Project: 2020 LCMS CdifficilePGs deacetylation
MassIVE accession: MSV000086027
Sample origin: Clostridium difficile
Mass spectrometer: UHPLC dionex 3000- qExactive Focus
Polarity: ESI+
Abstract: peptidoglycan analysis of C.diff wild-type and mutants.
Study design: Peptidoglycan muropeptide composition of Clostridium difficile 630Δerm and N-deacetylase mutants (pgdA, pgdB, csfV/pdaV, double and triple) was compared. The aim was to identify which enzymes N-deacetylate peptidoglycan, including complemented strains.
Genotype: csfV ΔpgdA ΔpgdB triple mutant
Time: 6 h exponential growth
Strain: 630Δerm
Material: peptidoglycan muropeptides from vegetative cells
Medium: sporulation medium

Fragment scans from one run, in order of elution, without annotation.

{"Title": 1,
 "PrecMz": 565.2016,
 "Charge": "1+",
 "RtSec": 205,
 "mzs": [185.2075, 193.1877, 226.0685, 236.0720, 318.1160, 319.1216, 326.1020, 344.1128, 345.1121, 346.1089, 388.8389, 439.1473, 457.1605, 475.1705, 477.1759, 529.1813, 530.1863, 531.1892, 542.3170, 547.1924, 548.1951, 549.1918, 565.2018],
 "intensities": [2, 3, 9, 2, 11, 3, 25, 21, 5, 11, 3, 3, 2, 4, 2, 100, 21, 8, 2, 72, 32, 20, 18]}

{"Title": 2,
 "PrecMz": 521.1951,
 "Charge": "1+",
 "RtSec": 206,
 "mzs": [246.0950, 318.1161, 319.1199, 449.1745, 450.1766, 521.1955],
 "intensities": [1, 10, 2, 9, 2, 100]}

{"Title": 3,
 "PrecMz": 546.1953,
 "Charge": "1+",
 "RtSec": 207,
 "mzs": [118.1138, 226.0683, 246.0959, 272.0912, 318.1161, 326.1013, 344.1119, 345.1151, 438.1521, 439.1492, 457.1606, 458.1626, 474.1699, 475.1707, 476.1749, 478.3622, 501.2592, 528.1818, 529.1823, 530.1902, 546.1950],
 "intensities": [2, 3, 3, 3, 27, 15, 19, 3, 4, 23, 4, 2, 13, 76, 14, 2, 2, 9, 64, 15, 100]}

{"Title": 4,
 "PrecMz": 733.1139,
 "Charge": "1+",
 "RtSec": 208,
 "mzs": [58.9797, 118.8483, 120.8422, 181.9586, 316.0696, 334.0800, 411.1129, 447.1317, 465.1371, 483.1380, 501.1388, 519.1490, 520.1522, 537.0853, 537.1605, 538.1660, 539.1603],
 "intensities": [2, 3, 3, 3, 3, 4, 3, 4, 17, 3, 6, 6, 3, 6, 100, 31, 6]}

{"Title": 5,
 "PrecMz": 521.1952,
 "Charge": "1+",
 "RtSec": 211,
 "mzs": [246.0945, 318.1156, 319.1189, 449.1743, 450.1809, 521.1955],
 "intensities": [1, 11, 2, 10, 2, 100]}

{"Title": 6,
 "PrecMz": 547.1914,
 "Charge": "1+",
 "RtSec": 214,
 "mzs": [55.0463, 88.0938, 125.9333, 193.9073, 318.1169, 326.1025, 344.1128, 400.7736, 439.1501, 475.1732, 476.1722, 529.1824, 547.1921],
 "intensities": [1, 1, 2, 1, 5, 3, 3, 1, 11, 9, 2, 8, 100]}

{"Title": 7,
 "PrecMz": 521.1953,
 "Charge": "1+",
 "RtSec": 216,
 "mzs": [246.0944, 318.1159, 319.1206, 449.1738, 450.1776, 521.1954],
 "intensities": [2, 12, 2, 11, 3, 100]}

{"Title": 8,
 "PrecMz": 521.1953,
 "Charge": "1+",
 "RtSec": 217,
 "mzs": [120.8761, 168.0664, 204.0867, 261.3058, 278.1229, 318.1154, 319.1190, 336.6641, 449.1739, 450.1776, 451.1826],
 "intensities": [8, 9, 9, 7, 8, 62, 80, 8, 9, 100, 16]}

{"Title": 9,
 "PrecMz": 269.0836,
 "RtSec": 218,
 "mzs": [126.0551, 136.9303, 138.0551, 144.0655, 154.9416, 168.0655, 172.9522, 186.0764, 190.9629, 234.9073, 252.9184],
 "intensities": [3, 3, 15, 3, 5, 4, 16, 3, 5, 9, 100]}

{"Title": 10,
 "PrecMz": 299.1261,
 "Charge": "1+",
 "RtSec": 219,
 "mzs": [57.0706, 130.9385, 132.9344, 153.0133, 187.0013, 188.0038, 188.9964, 243.0642, 252.9181, 270.9295],
 "intensities": [7, 51, 4, 12, 100, 7, 14, 3, 12, 7]}

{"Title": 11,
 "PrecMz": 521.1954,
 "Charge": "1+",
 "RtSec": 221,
 "mzs": [138.0555, 246.0945, 318.1158, 319.1197, 449.1736, 450.1792, 521.1954],
 "intensities": [1, 2, 14, 2, 12, 2, 100]}

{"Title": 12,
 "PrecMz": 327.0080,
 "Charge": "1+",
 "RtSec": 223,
 "mzs": [98.9846, 174.9922, 176.9891, 228.9785, 246.9895, 251.0005, 308.8766],
 "intensities": [100, 27, 7, 10, 6, 3, 3]}

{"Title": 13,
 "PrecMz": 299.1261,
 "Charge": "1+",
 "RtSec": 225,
 "mzs": [57.0707, 130.9386, 132.9346, 153.0138, 187.0011, 188.0037, 188.9957, 243.0643, 252.9192, 270.9298],
 "intensities": [8, 54, 6, 7, 100, 3, 11, 3, 7, 6]}

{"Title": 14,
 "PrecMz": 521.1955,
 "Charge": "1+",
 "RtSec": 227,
 "mzs": [138.0549, 204.0863, 246.0954, 299.0610, 300.0619, 318.1153, 319.1204, 449.1741, 450.1762, 521.1953],
 "intensities": [1, 1, 2, 1, 1, 13, 1, 11, 3, 100]}

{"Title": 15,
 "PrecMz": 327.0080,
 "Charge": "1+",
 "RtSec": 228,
 "mzs": [98.9846, 174.9922, 176.9888, 228.9786, 246.9889],
 "intensities": [100, 28, 6, 11, 3]}

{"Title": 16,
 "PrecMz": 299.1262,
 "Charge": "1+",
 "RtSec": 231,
 "mzs": [57.0707, 130.9386, 132.9342, 133.0864, 153.0137, 187.0011, 188.0043, 188.9969, 243.0637, 252.9186, 261.9939, 270.9290],
 "intensities": [7, 56, 3, 3, 8, 100, 4, 14, 3, 12, 2, 4]}

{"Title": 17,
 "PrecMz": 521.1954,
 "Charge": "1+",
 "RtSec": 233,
 "mzs": [59.8972, 133.9400, 152.1094, 188.2137, 259.1493, 318.1162, 449.1736, 521.1962],
 "intensities": [2, 3, 3, 4, 3, 11, 11, 100]}

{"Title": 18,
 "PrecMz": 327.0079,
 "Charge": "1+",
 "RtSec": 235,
 "mzs": [98.9846, 174.9922, 176.9891, 228.9781, 246.9893, 251.0002, 308.8769],
 "intensities": [100, 27, 6, 13, 5, 3, 2]}

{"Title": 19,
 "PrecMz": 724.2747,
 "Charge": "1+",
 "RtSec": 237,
 "mzs": [226.0695, 244.0786, 246.0944, 247.0974, 299.0631, 351.1147, 411.1369, 412.1399, 501.1692, 502.1723, 503.1751, 521.1962, 652.2559, 724.2739],
 "intensities": [5, 9, 18, 3, 4, 8, 22, 6, 100, 30, 3, 3, 5, 57]}

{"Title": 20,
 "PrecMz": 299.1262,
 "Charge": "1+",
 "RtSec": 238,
 "mzs": [57.0706, 130.9385, 132.9343, 153.0135, 172.0844, 187.0011, 188.0031, 188.9976, 243.0632, 252.9178, 270.9287],
 "intensities": [8, 52, 4, 9, 2, 100, 7, 11, 3, 9, 3]}

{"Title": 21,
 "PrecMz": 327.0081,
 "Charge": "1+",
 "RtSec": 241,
 "mzs": [89.0602, 98.9846, 174.9923, 176.9897, 228.9785, 246.9886, 252.9976],
 "intensities": [3, 100, 27, 7, 11, 4, 2]}

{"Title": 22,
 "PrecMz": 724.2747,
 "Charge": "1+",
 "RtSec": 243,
 "mzs": [60.0430, 108.8928, 111.0994, 188.0952, 246.0950, 274.0787, 411.1347, 501.1685, 502.1713, 724.2736],
 "intensities": [4, 5, 5, 6, 10, 5, 12, 100, 25, 69]}

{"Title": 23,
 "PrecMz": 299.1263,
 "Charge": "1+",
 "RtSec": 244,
 "mzs": [57.0708, 130.9386, 132.9345, 153.0138, 187.0012, 188.0042, 188.9965, 252.9194, 281.0500],
 "intensities": [6, 43, 3, 10, 100, 7, 13, 7, 2]}

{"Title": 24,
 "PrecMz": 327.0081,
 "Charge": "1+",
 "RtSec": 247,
 "mzs": [98.9846, 174.9922, 176.9895, 228.9785, 246.9888, 252.9976, 308.8767],
 "intensities": [100, 24, 6, 15, 4, 2, 2]}

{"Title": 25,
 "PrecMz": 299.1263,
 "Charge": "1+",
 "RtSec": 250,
 "mzs": [57.0707, 130.9385, 132.9352, 153.0133, 187.0011, 188.0040, 188.9966, 243.0643, 252.9199],
 "intensities": [9, 48, 5, 10, 100, 8, 11, 3, 6]}

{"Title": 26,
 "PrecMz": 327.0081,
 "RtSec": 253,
 "mzs": [98.9846, 174.9923, 176.9892, 228.9784, 246.9894, 251.0016, 308.8763],
 "intensities": [100, 27, 5, 12, 3, 2, 2]}

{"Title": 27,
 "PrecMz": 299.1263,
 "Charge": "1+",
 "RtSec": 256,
 "mzs": [57.0707, 130.9386, 132.9345, 153.0134, 187.0012, 188.0029, 188.9960, 252.9176],
 "intensities": [6, 45, 3, 9, 100, 5, 9, 3]}

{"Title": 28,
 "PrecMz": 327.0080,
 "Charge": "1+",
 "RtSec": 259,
 "mzs": [89.0601, 98.9846, 174.9922, 176.9892, 228.9786, 246.9885],
 "intensities": [2, 100, 30, 7, 12, 4]}

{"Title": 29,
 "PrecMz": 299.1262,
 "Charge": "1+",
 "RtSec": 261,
 "mzs": [57.0706, 130.9387, 132.9344, 153.0139, 187.0011, 188.0043, 188.9971, 252.9198, 270.9302],
 "intensities": [8, 55, 3, 10, 100, 7, 9, 5, 3]}

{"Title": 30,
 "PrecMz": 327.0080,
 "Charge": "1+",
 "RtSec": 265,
 "mzs": [98.9846, 174.9922, 176.9894, 228.9782, 246.9892, 251.0002, 308.8775],
 "intensities": [100, 29, 7, 12, 3, 3, 2]}

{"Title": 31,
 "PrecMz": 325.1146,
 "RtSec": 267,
 "mzs": [98.9846, 174.9922, 228.9785, 246.9892, 251.0012, 308.8765],
 "intensities": [100, 33, 38, 14, 2, 7]}

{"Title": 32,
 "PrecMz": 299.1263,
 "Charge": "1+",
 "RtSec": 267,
 "mzs": [57.0706, 97.1015, 130.9386, 132.9345, 153.0134, 187.0010, 188.0042, 188.9968, 243.0632, 252.9190, 270.9287],
 "intensities": [8, 2, 56, 3, 12, 100, 3, 11, 2, 7, 3]}

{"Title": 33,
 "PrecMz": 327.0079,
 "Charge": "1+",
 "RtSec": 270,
 "mzs": [98.9846, 174.9922, 176.9893, 228.9786, 246.9891],
 "intensities": [100, 28, 7, 12, 4]}

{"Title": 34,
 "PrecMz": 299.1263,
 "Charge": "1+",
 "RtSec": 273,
 "mzs": [57.0707, 130.9387, 132.9346, 153.0137, 187.0012, 188.0035, 188.9965, 243.0648, 252.9186, 270.9300],
 "intensities": [6, 49, 3, 9, 100, 8, 13, 2, 6, 3]}

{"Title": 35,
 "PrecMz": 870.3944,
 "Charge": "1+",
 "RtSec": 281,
 "mzs": [111.9346, 130.1635, 173.0920, 190.1191, 270.8919, 278.1229, 302.1348, 319.1602, 331.1497, 349.1602, 373.1728, 390.2003, 649.3002, 650.2874, 667.3136, 668.3168],
 "intensities": [6, 7, 100, 50, 7, 9, 93, 52, 27, 33, 15, 11, 11, 9, 48, 25]}

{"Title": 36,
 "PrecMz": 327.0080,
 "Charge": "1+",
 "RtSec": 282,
 "mzs": [98.9846, 174.9923, 176.9890, 228.9784, 246.9897],
 "intensities": [100, 25, 6, 11, 3]}

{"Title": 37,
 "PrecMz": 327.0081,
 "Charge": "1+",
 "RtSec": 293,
 "mzs": [89.0604, 98.9846, 133.0864, 174.9922, 176.9893, 228.9783, 246.9884, 308.8768],
 "intensities": [3, 100, 2, 27, 6, 15, 5, 2]}

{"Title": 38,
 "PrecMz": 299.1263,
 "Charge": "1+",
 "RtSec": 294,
 "mzs": [57.0707, 130.9387, 132.9342, 153.0135, 187.0012, 188.0045, 188.9967, 243.0645, 252.9206, 270.9298],
 "intensities": [7, 47, 7, 10, 100, 7, 11, 3, 6, 3]}

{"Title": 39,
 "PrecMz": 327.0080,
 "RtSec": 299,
 "mzs": [98.9846, 174.9922, 176.9892, 228.9786, 246.9905, 251.0003, 308.8766],
 "intensities": [100, 28, 6, 12, 4, 2, 3]}

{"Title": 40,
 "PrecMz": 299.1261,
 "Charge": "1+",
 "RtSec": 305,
 "mzs": [57.0707, 114.9616, 130.9386, 132.9344, 153.0133, 187.0011, 188.0036, 188.9965, 243.0632, 252.9179, 270.9287, 281.0509],
 "intensities": [8, 2, 51, 5, 11, 100, 7, 9, 5, 5, 2, 2]}
